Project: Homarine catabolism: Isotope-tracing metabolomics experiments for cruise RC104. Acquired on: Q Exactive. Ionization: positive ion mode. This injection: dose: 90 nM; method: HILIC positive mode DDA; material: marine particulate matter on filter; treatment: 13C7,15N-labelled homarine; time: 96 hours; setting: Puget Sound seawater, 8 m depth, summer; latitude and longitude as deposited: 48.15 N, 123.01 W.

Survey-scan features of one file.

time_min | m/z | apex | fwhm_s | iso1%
1.62 | 331.190 | 6.3e4 | 39 | 19
1.62 | 304.175 | 5.3e4 | 27 | -
1.62 | 394.258 | 5.2e4 | 24 | 23
1.62 | 410.253 | 5.1e4 | 25 | -
1.62 | 406.206 | 3.4e4 | 31 | -
1.62 | 222.143 | 2.9e4 | 24 | -
1.62 | 113.060 | 2.8e4 | 34 | -
1.62 | 312.216 | 2.7e4 | 25 | -
1.62 | 396.222 | 2.7e4 | 27 | -
1.62 | 319.190 | 2.6e4 | 33 | -
1.62 | 303.156 | 2.5e4 | 13 | -
1.62 | 256.154 | 2.4e4 | 43 | -
1.62 | 398.253 | 2.3e4 | 14 | -
1.62 | 381.222 | 2.2e4 | 17 | -
1.62 | 334.185 | 2.0e4 | 47 | -
1.62 | 408.238 | 1.9e4 | 18 | -
1.62 | 312.165 | 1.8e4 | 14 | -
1.62 | 227.143 | 1.8e4 | 22 | -
1.62 | 127.075 | 1.7e4 | 12 | -
1.62 | 230.175 | 1.7e4 | 11 | -
1.62 | 612.322 | 1.7e4 | 21 | -
1.62 | 426.284 | 1.6e4 | 15 | -
1.62 | 296.206 | 1.6e4 | 9 | -
1.62 | 327.141 | 1.6e4 | 11 | -
1.62 | 171.117 | 1.4e4 | 12 | -
1.62 | 296.185 | 1.3e4 | 14 | -
1.65 | 350.180 | 7.7e4 | 21 | -
1.65 | 322.149 | 7.2e4 | 21 | -
1.65 | 358.243 | 7.0e4 | 21 | -
1.65 | 251.185 | 6.3e4 | 18 | -
1.65 | 276.144 | 5.4e4 | 22 | -
1.65 | 315.195 | 5.3e4 | 33 | 25
1.65 | 370.206 | 5.3e4 | 19 | -
1.65 | 237.148 | 4.5e4 | 25 | -
1.65 | 349.200 | 4.4e4 | 41 | -
1.65 | 333.205 | 4.4e4 | 56 | -
1.65 | 239.127 | 4.0e4 | 51 | -
1.65 | 303.143 | 3.0e4 | 34 | -
1.65 | 313.179 | 2.8e4 | 33 | -
1.65 | 336.201 | 2.5e4 | 22 | -
1.65 | 101.060 | 2.5e4 | 31 | -
1.65 | 259.117 | 2.5e4 | 30 | -
1.65 | 189.127 | 2.4e4 | 36 | -
1.65 | 552.301 | 2.3e4 | 23 | -
1.65 | 115.075 | 2.1e4 | 27 | -
1.65 | 372.237 | 2.1e4 | 36 | -
1.65 | 149.060 | 2.0e4 | 12 | -
1.65 | 297.185 | 1.8e4 | 17 | -
1.65 | 416.248 | 1.7e4 | 15 | -
1.65 | 306.154 | 1.6e4 | 11 | -
1.65 | 420.222 | 1.3e4 | 23 | -
1.65 | 325.241 | 1.2e4 | 14 | -
1.67 | 380.227 | 7.1e4 | 21 | -
1.67 | 352.196 | 6.1e4 | 22 | -
1.67 | 261.148 | 5.3e4 | 21 | -
1.67 | 179.106 | 3.9e4 | 33 | -
1.67 | 532.249 | 3.5e4 | 21 | -
1.67 | 223.132 | 3.2e4 | 33 | -
1.67 | 284.185 | 2.9e4 | 44 | -
1.67 | 281.174 | 2.9e4 | 37 | -
1.67 | 279.143 | 2.9e4 | 20 | -
1.67 | 254.159 | 2.8e4 | 18 | -
1.67 | 242.175 | 2.7e4 | 27 | -
1.67 | 308.170 | 2.7e4 | 20 | -
1.67 | 380.191 | 2.6e4 | 30 | -
1.67 | 436.217 | 2.6e4 | 33 | -
1.67 | 366.212 | 2.6e4 | 27 | -
1.67 | 512.270 | 2.5e4 | 30 | -
1.67 | 60.064 | 2.5e4 | 13 | -
1.67 | 248.112 | 2.1e4 | 11 | -
1.67 | 222.133 | 2.0e4 | 24 | -
1.67 | 205.107 | 1.8e4 | 5 | -
1.67 | 510.254 | 1.8e4 | 24 | -
1.67 | 277.179 | 1.6e4 | 10 | -
1.67 | 373.198 | 1.5e4 | 15 | -
1.69 | 428.212 | 5.2e4 | 20 | -
1.69 | 290.159 | 4.9e4 | 24 | -
1.69 | 480.243 | 2.7e4 | 27 | -
1.69 | 159.117 | 2.7e4 | 33 | -
1.69 | 510.290 | 2.7e4 | 27 | -
1.69 | 207.138 | 2.3e4 | 31 | -
1.69 | 452.212 | 2.3e4 | 19 | -
1.69 | 215.143 | 2.1e4 | 38 | -
1.69 | 214.180 | 2.1e4 | 22 | -
1.69 | 313.154 | 2.0e4 | 12 | -
1.69 | 169.122 | 2.0e4 | 11 | -
1.69 | 297.190 | 1.9e4 | 14 | -
1.69 | 310.201 | 1.7e4 | 18 | -
1.69 | 335.221 | 1.7e4 | 24 | -
1.69 | 277.143 | 1.7e4 | 27 | -
1.69 | 283.154 | 1.6e4 | 28 | -
1.69 | 128.062 | 1.6e4 | 53 | -
1.71 | 375.214 | 7.5e4 | 20 | 28
1.71 | 253.164 | 6.7e4 | 15 | -
1.71 | 400.269 | 3.1e4 | 28 | -
1.71 | 219.138 | 2.9e4 | 30 | -
1.71 | 360.274 | 2.7e4 | 17 | -
1.71 | 294.154 | 2.6e4 | 27 | -
1.71 | 484.238 | 2.4e4 | 27 | -
1.71 | 317.159 | 2.2e4 | 17 | -
